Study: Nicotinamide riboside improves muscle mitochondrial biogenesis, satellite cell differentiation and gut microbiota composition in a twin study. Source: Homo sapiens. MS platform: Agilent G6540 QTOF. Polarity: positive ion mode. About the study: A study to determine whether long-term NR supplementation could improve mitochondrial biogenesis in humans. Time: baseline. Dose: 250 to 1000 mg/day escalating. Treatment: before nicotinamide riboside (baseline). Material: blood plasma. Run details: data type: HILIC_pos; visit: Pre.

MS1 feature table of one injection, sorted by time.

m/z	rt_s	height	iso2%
322.285	272	6.7e2	-
169.132	272	4.4e2	-
337.143	273	1.2e3	-
105.954	273	9.9e2	-
243.287	273	7.3e2	-
394.164	273	6.3e2	-
354.337	273	4.6e2	-
424.201	273	4.5e2	-
202.180	273	4.1e2	-
280.237	273	4.0e2	-
537.535	273	1.0e3	-
794.548	273	8.9e2	-
676.368	273	8.1e2	-
210.160	273	7.9e2	-
257.224	273	4.4e2	-
378.326	273	4.4e2	-
89.060	273	4.3e2	-
364.142	273	3.9e2	-
316.322	274	6.0e2	-
283.174	274	5.7e2	-
145.097	274	5.5e2	-
425.366	274	5.4e2	-
251.183	274	5.4e2	-
708.494	274	4.7e2	-
199.180	274	4.4e2	-
336.313	274	8.9e2	-
196.127	274	5.1e2	-
208.133	274	4.6e2	-
145.103	275	4.4e2	-
391.285	276	1.3e3	-
145.985	276	6.1e2	-
171.149	276	6.4e2	-
180.049	276	5.9e2	-
244.194	276	5.7e2	-
223.155	276	5.4e2	-
513.420	276	5.2e2	-
181.133	276	4.4e2	-
319.283	276	4.0e2	-
175.144	277	1.3e3	-
359.127	277	7.8e2	-
212.146	277	6.8e2	-
565.569	277	3.8e2	-
382.380	277	9.1e2	-
130.051	277	9.1e2	-
679.515	277	4.8e2	-
183.111	277	4.3e2	-
224.129	278	1.6e3	-
199.131	278	9.0e2	-
276.198	278	6.7e2	-
109.076	278	5.6e2	-
435.321	278	5.3e2	-
222.112	279	7.6e2	-
272.235	279	6.6e2	-
363.312	279	4.2e2	-
158.068	279	1.1e3	-
707.491	279	7.2e2	-
111.055	279	3.9e2	-
241.155	280	8.7e2	-
295.213	280	5.7e2	-
322.288	280	4.6e2	-
250.179	280	8.8e2	-
173.079	281	2.0e3	-
413.265	281	8.8e2	-
259.149	281	4.7e2	-
1348.736	282	1.2e3	-
1519.706	282	8.3e2	-
1281.254	282	7.6e2	-
132.003	282	2.1e3	-
399.306	282	1.3e3	-
839.840	282	9.0e2	-
413.323	282	7.6e2	-
1349.237	282	7.1e2	-
1077.286	282	5.1e2	-
65.605	282	4.6e2	-
908.825	282	4.5e2	-
1416.724	283	1.2e3	-
1179.774	283	9.7e2	-
804.842	283	8.0e2	-
1112.787	283	4.4e2	-
941.307	283	3.9e2	-
304.101	284	1.3e3	-
443.332	284	1.2e3	-
1280.751	284	1.1e3	-
517.369	284	4.2e2	-
703.865	284	8.5e2	-
736.852	284	6.6e2	-
432.915	284	5.8e2	-
531.384	284	5.4e2	-
102.229	284	4.3e2	-
1076.790	285	1.5e3	-
431.914	285	1.1e3	-
499.903	285	9.4e2	-
975.811	285	9.3e2	-
487.359	285	8.3e2	-
429.316	285	6.4e2	-
501.374	285	6.0e2	-
1180.776	285	3.8e2	-
65.019	285	9.0e2	-
359.122	285	6.5e2	-
1111.278	285	5.8e2	-
54.923	285	5.7e2	-
1145.273	285	5.3e2	-
1009.298	285	5.1e2	-
1553.205	285	4.8e2	-
65.607	285	4.3e2	-
1485.216	286	5.5e2	-
1247.257	286	5.1e2	-
400.309	286	5.0e2	-
1518.706	287	2.2e3	-
140.068	287	1.5e3	-
1484.708	287	1.0e3	-
1179.280	287	6.8e2	-
1383.234	287	6.1e2	-
840.840	287	5.8e2	-
975.308	287	5.5e2	-
341.265	287	5.5e2	-
1587.190	287	5.0e2	-
1417.224	287	4.8e2	-
1586.694	287	2.0e3	-
1008.802	287	1.3e3	-
1144.776	287	1.3e3	-
1212.764	287	1.1e3	-
872.830	287	1.1e3	-
940.815	287	1.0e3	-
1552.699	287	8.6e2	-
1043.298	287	5.7e2	-
1179.264	287	5.2e2	-
907.324	287	5.1e2	-
1384.736	287	5.1e2	-
907.830	288	9.2e2	-
1451.219	288	6.8e2	-
369.297	288	5.9e2	-
1519.198	288	5.5e2	-
266.222	288	4.8e2	-
1145.285	288	6.0e2	-
500.901	288	4.3e2	-
557.444	288	4.1e2	-
1281.763	288	3.9e2	-
217.105	289	1.4e3	-
355.282	289	9.9e2	-
1213.265	289	5.8e2	-
1220.757	289	4.3e2	-
948.813	290	6.7e2	-
1084.789	290	6.0e2	-
744.851	290	5.7e2	-
1168.745	290	5.6e2	-
1492.717	290	3.9e2	-
173.079	290	1.6e3	-
760.821	290	9.6e2	-
964.784	290	8.7e2	-
212.143	290	7.3e2	-
439.385	290	6.2e2	-
1440.705	290	5.1e2	-
587.552	290	4.3e2	-
237.231	290	3.8e2	-
1034.770	290	3.7e2	-
255.097	291	1.0e3	-
896.795	291	9.1e2	-
1032.771	291	6.7e2	-
1304.724	291	6.4e2	-
228.197	291	5.8e2	-
584.476	291	4.6e2	-
273.167	291	4.6e2	-
1152.773	291	4.4e2	-
1372.713	291	4.3e2	-
295.210	291	4.2e2	-
898.788	291	3.9e2	-
923.004	291	3.9e2	-
608.876	291	1.4e3	-
468.388	291	1.2e3	-
1100.756	291	6.5e2	-
1236.734	291	5.2e2	-
1440.689	291	4.8e2	-
122.055	291	4.4e2	-
880.824	291	4.3e2	-
1016.799	291	4.3e2	-
155.083	291	3.7e2	-
156.113	292	7.1e2	-
210.160	292	4.9e2	-
676.860	292	4.3e2	-
194.023	293	1.4e3	-
496.420	293	1.2e3	-
601.945	293	8.2e2	-
174.124	293	7.6e2	-
226.161	293	6.5e2	-
125.032	293	5.8e2	-
212.147	293	5.7e2	-
873.896	293	5.7e2	-
941.881	293	5.4e2	-
329.997	293	2.0e3	-
160.097	293	1.8e3	-
133.032	293	1.6e3	-
465.971	293	1.0e3	-
182.079	293	8.6e2	-
142.097	293	7.2e2	-
669.932	293	7.0e2	-
104.053	293	6.8e2	-
227.175	293	6.0e2	-
805.907	293	6.0e2	-
201.109	293	4.5e2	-
469.394	293	3.9e2	-
145.984	293	3.8e2	-
360.323	294	9.6e2	-
336.312	294	5.3e2	-
109.076	294	4.8e2	-
322.287	294	4.7e2	-
644.494	294	4.1e2	-
413.266	295	1.1e3	-
584.472	295	7.4e2	-
203.064	295	4.7e2	-
626.846	295	4.2e2	-
144.102	295	1.2e3	-
352.898	295	1.2e3	-
540.446	295	1.1e3	-
284.295	295	1.1e3	-
692.833	295	1.0e3	-
540.889	295	9.9e2	-
527.435	295	8.1e2	-
557.441	295	3.9e2	-
90.935	295	3.9e2	-
216.923	296	2.2e3	-
556.859	296	1.1e3	-
624.847	296	9.6e2	-
658.509	296	7.2e2	-
1168.754	296	4.9e2	-
558.854	296	4.1e2	-
828.809	296	9.4e2	-
377.325	296	6.6e2	-
707.490	296	5.9e2	-
266.220	296	4.6e2	-
146.980	297	2.1e3	-
685.435	297	5.6e2	-
626.841	297	5.4e2	-
628.500	297	4.3e2	-
215.130	297	4.1e2	-
570.457	298	1.4e3	-
488.872	298	1.2e3	-
490.871	298	5.6e2	-
450.315	298	5.1e2	-
422.882	298	8.1e2	-
497.423	298	7.3e2	-
208.135	298	7.0e2	-
243.288	298	6.5e2	-
682.799	298	5.4e2	-
144.063	298	3.8e2	-
614.483	299	9.8e2	-
483.408	299	9.1e2	-
923.011	299	4.5e2	-
750.796	299	4.0e2	-
165.112	299	3.9e2	-
225.131	299	3.7e2	-
239.149	299	1.3e3	-
420.884	299	9.5e2	-
316.322	299	4.9e2	-
103.956	300	1.5e3	-
188.128	300	5.8e2	-
587.544	300	3.8e2	-
512.415	301	1.2e3	-
382.379	301	9.0e2	-
266.223	301	6.3e2	-
409.373	301	5.2e2	-
312.327	301	4.7e2	-
114.055	301	4.5e2	-
311.314	301	4.0e2	-
384.345	301	4.0e2	-
309.226	301	3.8e2	-
364.341	301	8.9e2	-
453.398	301	5.8e2	-
295.212	301	5.3e2	-
203.057	301	4.7e2	-
360.924	301	4.5e2	-
171.149	301	3.8e2	-
259.005	302	1.5e3	-
348.974	302	9.7e2	-
136.111	302	4.4e2	-
460.970	302	6.5e2	-
761.049	303	2.1e3	-
783.031	303	2.1e3	-
526.431	303	2.1e3	-
259.006	303	1.8e3	-
178.086	303	1.6e3	-
132.102	303	1.4e3	-
234.981	303	1.2e3	-
396.039	303	9.4e2	-
470.997	303	9.0e2	-
326.991	303	7.3e2	-
215.140	303	6.1e2	-
492.981	303	4.0e2	-
241.155	304	1.7e3	-
270.958	304	1.2e3	-
435.321	304	5.6e2	-
210.159	304	4.8e2	-
615.486	304	4.7e2	-
209.136	304	4.1e2	-
158.067	304	6.5e2	-
339.345	304	5.0e2	-
155.118	304	4.3e2	-
294.938	305	1.5e3	-
250.178	305	9.3e2	-
150.113	305	4.8e2	-
180.049	306	1.6e3	-
452.394	306	1.4e3	-
468.389	306	1.4e3	-
115.086	306	5.4e2	-
425.365	306	5.3e2	-
414.272	306	4.1e2	-
234.220	306	3.8e2	-
308.293	306	8.8e2	-
128.082	306	4.4e2	-
363.309	306	4.0e2	-
216.923	307	1.3e3	-
391.284	307	1.2e3	-
663.452	307	7.4e2	-
284.910	307	6.7e2	-
122.055	307	5.3e2	-
298.025	307	8.9e2	-
55.054	307	6.6e2	-
336.313	307	5.8e2	-
131.082	307	5.5e2	-
219.026	307	5.4e2	-
196.024	307	4.6e2	-
144.102	307	4.2e2	-
323.217	308	1.5e3	-
60.080	308	1.3e3	-
228.022	308	9.8e2	-
125.020	308	5.6e2	-
391.341	308	5.3e2	-
103.039	308	5.2e2	-
778.514	308	4.2e2	-
416.144	308	4.1e2	-
134.967	308	4.1e2	-
430.161	309	2.0e3	-
154.026	309	1.7e3	-
386.123	309	7.1e2	-
200.069	309	5.8e2	-
193.140	309	4.9e2	-
528.197	309	4.5e2	-
359.124	309	1.3e3	-
310.311	310	1.2e3	-
158.092	310	5.2e2	-
334.135	310	3.9e2	-
218.921	310	6.8e2	-
136.044	311	7.4e2	-
527.439	311	6.1e2	-
272.233	311	5.8e2	-
322.281	311	3.8e2	-
439.382	312	9.0e2	-
406.333	312	5.5e2	-
382.380	312	1.1e3	-
109.077	312	5.6e2	-
339.344	313	8.2e2	-
145.100	313	5.7e2	-
227.155	313	4.5e2	-
383.397	313	4.4e2	-
181.170	313	4.3e2	-
336.317	313	3.9e2	-
556.441	313	1.1e3	-
226.192	313	4.9e2	-
179.127	313	4.0e2	-
59.060	314	7.2e2	-
384.348	314	4.9e2	-
205.067	315	1.1e3	-
395.356	315	7.5e2	-
435.320	315	7.5e2	-
600.469	315	6.7e2	-
453.394	315	5.1e2	-
308.296	315	5.0e2	-
450.319	315	6.8e2	-
407.335	315	6.0e2	-
541.451	315	4.3e2	-
131.162	315	4.2e2	-
226.159	316	7.7e2	-
157.170	317	6.0e2	-
265.116	317	4.2e2	-
221.027	317	5.1e2	-
157.133	317	4.8e2	-
309.228	318	6.4e2	-
209.138	318	5.6e2	-
322.288	318	5.3e2	-
115.086	318	3.8e2	-
378.326	318	3.7e2	-
222.113	318	1.0e3	-
223.154	318	7.8e2	-
333.298	318	6.6e2	-
237.233	318	5.1e2	-
172.107	318	4.0e2	-
424.363	319	1.6e3	-
380.337	319	1.0e3	-
457.160	319	4.3e2	-
408.368	320	1.4e3	-
119.049	320	1.2e3	-
414.270	320	6.3e2	-
256.173	320	5.2e2	-
330.096	320	5.1e2	-
196.125	320	4.9e2	-
360.125	320	4.6e2	-
146.091	320	4.1e2	-
599.235	320	6.4e2	-
288.086	320	5.9e2	-
198.127	321	2.1e3	-
